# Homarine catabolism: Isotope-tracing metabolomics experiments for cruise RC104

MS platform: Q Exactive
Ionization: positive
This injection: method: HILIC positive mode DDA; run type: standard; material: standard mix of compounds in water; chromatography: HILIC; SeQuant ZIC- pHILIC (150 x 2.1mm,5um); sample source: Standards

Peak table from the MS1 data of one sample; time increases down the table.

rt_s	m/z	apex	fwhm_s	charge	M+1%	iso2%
534	181.0477	1.5e4	15	-	-	-
534	140.0042	1.3e4	9	-	-	-
534	289.1756	9.9e3	25	-	-	-
535	61.0114	3.0e4	13	-	-	-
535	106.0086	2.5e4	18	-	-	-
535	294.1543	2.0e4	13	-	-	-
535	215.0891	1.9e4	13	-	-	-
535	384.4024	1.4e4	18	-	-	-
535	239.9846	9.9e3	14	-	-	-
537	115.0594	3.0e4	26	-	-	-
537	83.0561	2.3e4	33	-	-	-
537	162.0969	2.3e4	16	-	-	-
537	219.1531	1.7e4	17	-	-	-
538	141.0063	2.8e4	15	-	-	-
538	60.0580	2.6e4	8	-	-	-
538	77.0426	2.1e4	18	-	-	-
539	121.0567	3.8e4	17	-	-	-
539	241.1030	1.8e4	9	-	-	-
539	89.0795	1.6e4	21	-	-	-
539	141.1134	1.5e4	22	-	-	-
541	131.0832	2.9e4	5	-	-	-
541	202.0381	2.7e4	12	-	-	-
541	165.0510	1.8e4	32	-	-	-
541	256.2633	1.6e4	32	-	-	-
541	153.0903	1.6e4	10	-	-	-
541	134.0964	1.5e4	26	-	-	-
542	110.0716	1.3e4	48	-	-	-
542	101.0601	1.2e4	14	-	-	-
542	68.0501	1.2e4	32	-	-	-
543	60.0580	2.9e4	6	-	-	-
543	142.0863	2.1e4	25	-	-	-
543	107.0606	1.7e4	34	-	-	-
543	213.0943	1.5e4	32	-	-	-
543	240.0223	1.2e4	21	-	-	-
544	160.1293	2.2e4	15	-	-	-
544	226.1036	2.1e4	14	-	-	-
544	130.4706	1.6e4	11	-	-	-
544	63.0641	1.3e4	21	-	-	-
544	229.1990	1.2e4	26	-	-	-
546	322.1495	2.5e4	10	-	-	-
